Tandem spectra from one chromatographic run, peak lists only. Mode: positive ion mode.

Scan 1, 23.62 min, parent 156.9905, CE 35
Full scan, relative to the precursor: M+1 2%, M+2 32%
58.066 532
58.969 117
59.061 280
92.949 282
95.061 156
97.066 216
115.964 999
116.072 207
133.975 317
140.144 179
156.991 447

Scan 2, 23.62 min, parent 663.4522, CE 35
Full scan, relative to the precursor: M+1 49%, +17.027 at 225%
55.030 53
57.071 58
73.980 19
81.036 17
128.136 20
166.988 23
183.140 19
223.919 21
224.998 19
237.795 22
302.940 23
327.079 48
383.141 207
439.204 669
439.260 13
495.266 999
495.339 30
507.951 22
551.327 105

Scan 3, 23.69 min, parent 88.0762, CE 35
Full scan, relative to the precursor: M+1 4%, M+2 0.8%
58.066 8
70.066 176
88.076 999

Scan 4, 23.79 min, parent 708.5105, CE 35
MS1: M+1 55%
55.030 48
57.071 12
141.958 15
215.796 16
243.765 13
327.082 16
383.142 53
418.983 14
439.204 327
495.191 24
495.211 17
495.266 999
495.341 30
496.270 26
551.329 243
555.326 23
607.391 28

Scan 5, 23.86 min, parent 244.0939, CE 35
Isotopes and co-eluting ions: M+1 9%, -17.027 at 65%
55.416 438
65.450 467
94.705 681
206.540 571
210.042 999

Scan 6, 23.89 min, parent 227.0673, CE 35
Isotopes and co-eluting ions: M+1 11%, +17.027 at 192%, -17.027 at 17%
50.951 144
57.071 318
71.086 436
76.990 166
81.070 207
93.071 232
121.101 233
185.041 204
186.186 297
186.222 999
209.130 297
210.186 618

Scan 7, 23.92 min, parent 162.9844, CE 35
52.945 213
89.060 359
94.874 247
99.013 215
101.005 238
105.034 290
105.886 309
121.958 999
122.097 316
132.081 495
162.985 368

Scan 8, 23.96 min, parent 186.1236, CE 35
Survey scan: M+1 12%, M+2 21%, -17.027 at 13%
67.055 17
121.967 14
123.081 27
123.118 24
140.118 16
151.076 28
186.125 999

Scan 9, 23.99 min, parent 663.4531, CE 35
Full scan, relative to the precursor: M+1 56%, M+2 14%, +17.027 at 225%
55.029 47
57.071 60
105.093 36
199.860 42
218.230 38
238.734 40
327.076 85
383.143 234
439.204 763
454.022 41
495.266 999
496.269 43
551.330 117
575.367 46

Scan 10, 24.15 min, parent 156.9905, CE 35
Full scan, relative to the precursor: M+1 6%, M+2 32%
53.003 191
58.066 462
59.061 297
70.962 139
115.965 999
133.975 305
139.087 200
140.144 243

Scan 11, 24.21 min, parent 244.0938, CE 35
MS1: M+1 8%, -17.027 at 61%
60.888 227
63.092 255
85.889 239
86.014 236
86.114 228
141.839 300
155.864 299
169.086 432
170.097 318
177.895 265
206.845 299
210.042 999
233.070 299

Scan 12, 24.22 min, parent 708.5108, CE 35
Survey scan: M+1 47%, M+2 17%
54.906 31
55.029 55
75.030 39
79.104 37
141.842 52
176.197 45
188.788 41
298.996 43
439.203 323
495.266 999
499.192 52
551.328 225

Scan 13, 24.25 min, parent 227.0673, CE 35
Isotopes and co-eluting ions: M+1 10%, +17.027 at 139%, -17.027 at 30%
55.902 136
57.071 217
67.055 145
71.086 430
81.071 276
85.102 195
95.086 152
100.112 189
110.009 147
121.101 197
133.100 222
186.222 999
197.791 160
209.129 223
210.044 156
210.186 692

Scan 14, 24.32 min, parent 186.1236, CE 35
51.906 10
77.004 13
81.071 16
82.066 17
106.864 14
121.967 26
123.117 16
186.125 999

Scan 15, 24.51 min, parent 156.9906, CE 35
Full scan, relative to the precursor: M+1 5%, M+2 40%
58.066 560
59.061 556
95.061 264
115.095 259
115.965 999
116.071 436
118.126 223
121.052 216
133.975 352
140.144 278

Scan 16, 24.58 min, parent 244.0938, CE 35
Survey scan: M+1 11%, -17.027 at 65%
50.981 318
61.030 314
88.882 383
209.153 476
210.041 999
235.951 434

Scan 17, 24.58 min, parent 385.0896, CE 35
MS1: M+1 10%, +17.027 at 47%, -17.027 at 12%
64.967 396
133.102 454
143.960 447
194.138 653
230.113 451
248.035 514
351.036 612
368.063 999
378.816 520

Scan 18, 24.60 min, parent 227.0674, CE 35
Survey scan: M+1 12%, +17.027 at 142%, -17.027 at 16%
57.071 260
59.061 141
71.086 337
81.071 149
85.102 164
95.086 257
162.894 136
174.127 155
186.222 999
209.128 171
210.041 214
210.185 671

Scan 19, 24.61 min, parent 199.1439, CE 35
61.001 112
67.055 189
69.071 107
74.097 999
93.070 149
95.086 232
100.076 362
109.102 966
115.154 115
115.965 348
117.960 340
121.957 234
126.914 111
155.107 271
156.991 141
158.154 796
158.985 143
159.206 141
172.134 200
173.118 997
182.154 163

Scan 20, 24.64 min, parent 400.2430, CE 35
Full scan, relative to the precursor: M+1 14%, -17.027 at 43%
52.926 56
77.936 71
79.039 61
105.905 67
193.134 999
313.175 174
340.739 71
365.209 99

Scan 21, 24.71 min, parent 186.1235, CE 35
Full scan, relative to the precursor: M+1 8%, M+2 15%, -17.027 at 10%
81.071 21
98.000 11
121.967 31
123.118 29
140.119 14
161.126 14
186.125 999

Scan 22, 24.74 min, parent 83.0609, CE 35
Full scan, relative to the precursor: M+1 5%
57.119 50
83.061 999

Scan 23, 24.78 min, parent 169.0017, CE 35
70.895 163
89.061 408
91.965 440
110.035 265
115.965 311
124.112 999
127.062 285
132.991 298
151.087 353
160.001 202

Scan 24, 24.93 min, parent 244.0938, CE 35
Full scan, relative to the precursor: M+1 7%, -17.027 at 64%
134.914 509
210.041 999

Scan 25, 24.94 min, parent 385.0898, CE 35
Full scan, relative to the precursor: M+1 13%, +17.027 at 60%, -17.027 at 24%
50.976 331
95.936 445
150.077 439
215.235 471
351.038 498
368.068 999

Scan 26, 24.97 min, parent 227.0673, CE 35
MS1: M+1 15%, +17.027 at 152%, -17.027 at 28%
57.071 252
71.086 575
186.222 999
209.130 235
210.186 650
221.084 179

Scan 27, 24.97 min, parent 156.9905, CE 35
58.066 992
59.061 780
76.938 268
115.965 999
116.072 497
131.096 364
133.975 385
140.144 420
152.137 323

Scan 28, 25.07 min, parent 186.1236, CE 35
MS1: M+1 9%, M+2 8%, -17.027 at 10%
56.952 9
67.055 12
81.071 27
82.066 16
85.066 11
121.967 14
123.117 22
151.076 12
160.930 10
186.125 999

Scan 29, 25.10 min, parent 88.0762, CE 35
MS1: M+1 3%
70.066 179
88.076 999

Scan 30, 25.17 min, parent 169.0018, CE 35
71.954 204
89.061 509
89.944 247
91.965 683
100.022 231
104.952 374
109.077 235
109.926 250
110.035 460
115.964 298
124.113 999
127.061 406
127.087 317
127.868 205
151.087 327

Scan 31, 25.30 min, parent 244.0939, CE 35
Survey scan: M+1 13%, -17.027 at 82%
66.993 588
89.020 636
131.087 625
155.851 660
180.175 851
189.067 663
198.206 654
216.139 999
226.180 806

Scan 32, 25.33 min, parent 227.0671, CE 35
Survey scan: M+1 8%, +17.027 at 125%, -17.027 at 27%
57.071 223
71.086 295
81.071 121
83.875 97
84.943 111
85.102 113
95.086 192
129.885 103
176.008 89
186.222 999
209.129 149
210.185 568

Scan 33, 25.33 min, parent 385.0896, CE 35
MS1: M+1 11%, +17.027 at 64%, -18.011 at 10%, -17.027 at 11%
86.111 390
147.898 411
155.128 406
194.137 548
254.030 461
295.049 480
323.043 466
340.068 470
350.993 475
368.066 999

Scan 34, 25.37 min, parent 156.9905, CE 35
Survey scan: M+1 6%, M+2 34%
58.066 713
59.061 775
95.061 562
115.965 999
133.975 487
139.087 501

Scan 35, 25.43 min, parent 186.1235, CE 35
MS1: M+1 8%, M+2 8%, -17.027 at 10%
81.071 13
121.967 25
122.098 9
123.117 17
140.119 26
144.982 10
151.075 12
186.124 999

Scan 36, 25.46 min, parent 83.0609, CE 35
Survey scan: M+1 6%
83.061 999

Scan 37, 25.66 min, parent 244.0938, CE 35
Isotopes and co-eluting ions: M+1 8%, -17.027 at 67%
55.036 386
107.137 357
164.186 392
210.041 828
226.181 999

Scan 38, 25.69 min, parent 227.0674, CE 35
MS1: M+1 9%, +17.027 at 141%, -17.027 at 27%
57.071 220
71.086 313
81.071 169
85.102 148
95.086 137
109.102 103
169.925 97
183.990 96
186.221 999
192.228 102
203.017 108
209.129 187
210.185 286

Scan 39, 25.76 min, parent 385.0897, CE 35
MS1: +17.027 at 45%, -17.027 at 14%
55.058 366
114.146 420
350.053 999
368.065 670

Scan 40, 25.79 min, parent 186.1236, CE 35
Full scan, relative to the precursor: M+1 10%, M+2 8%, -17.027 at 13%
73.025 5
81.071 13
82.066 5
121.967 21
123.117 17
125.107 6
140.118 15
144.982 10
151.075 9
186.124 999

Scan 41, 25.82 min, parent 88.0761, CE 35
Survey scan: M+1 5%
58.066 6
70.066 182
88.076 999

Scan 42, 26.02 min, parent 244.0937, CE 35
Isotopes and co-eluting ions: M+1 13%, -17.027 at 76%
89.097 517
188.123 550
210.041 901
226.181 999
234.275 691

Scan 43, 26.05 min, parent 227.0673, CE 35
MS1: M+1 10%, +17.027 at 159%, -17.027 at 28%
57.071 248
71.086 353
81.071 107
83.086 101
85.102 161
95.086 147
104.951 75
107.086 83
109.065 95
186.222 999
209.129 249
210.186 346

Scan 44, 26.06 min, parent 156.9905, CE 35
58.066 476
59.061 999
62.019 315
86.045 313
102.915 384
112.076 682
115.094 381
115.964 648
116.071 998
117.019 389
123.144 351

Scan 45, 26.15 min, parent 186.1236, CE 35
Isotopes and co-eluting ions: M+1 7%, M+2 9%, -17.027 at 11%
58.948 5
67.055 6
81.071 18
121.967 25
123.081 11
123.117 12
140.118 9
144.983 8
151.075 7
166.161 6
170.118 8
186.124 999

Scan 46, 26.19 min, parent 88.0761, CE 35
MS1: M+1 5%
58.066 5
70.066 190
88.076 999

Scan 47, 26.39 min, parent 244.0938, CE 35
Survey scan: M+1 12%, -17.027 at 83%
66.409 394
67.919 318
82.866 411
87.831 372
210.042 999

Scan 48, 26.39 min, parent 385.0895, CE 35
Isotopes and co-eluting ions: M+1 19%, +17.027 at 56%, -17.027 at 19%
106.960 666
171.912 551
194.138 999
258.311 670
311.893 731
340.070 926
351.041 656
368.067 892

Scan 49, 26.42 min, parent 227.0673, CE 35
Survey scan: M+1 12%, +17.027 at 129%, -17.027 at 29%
57.071 221
67.055 71
71.086 297
81.071 105
85.102 131
95.086 72
186.222 999
209.129 188
210.042 99
210.185 377

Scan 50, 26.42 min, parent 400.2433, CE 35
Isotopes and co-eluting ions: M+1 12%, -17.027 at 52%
118.934 62
145.086 205
178.804 62
193.134 999
298.996 64
313.177 158

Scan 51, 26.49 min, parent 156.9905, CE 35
52.912 251
58.066 283
59.061 999
69.009 259
72.076 281
115.964 806
116.071 600
117.876 320

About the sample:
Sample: blank or medium control
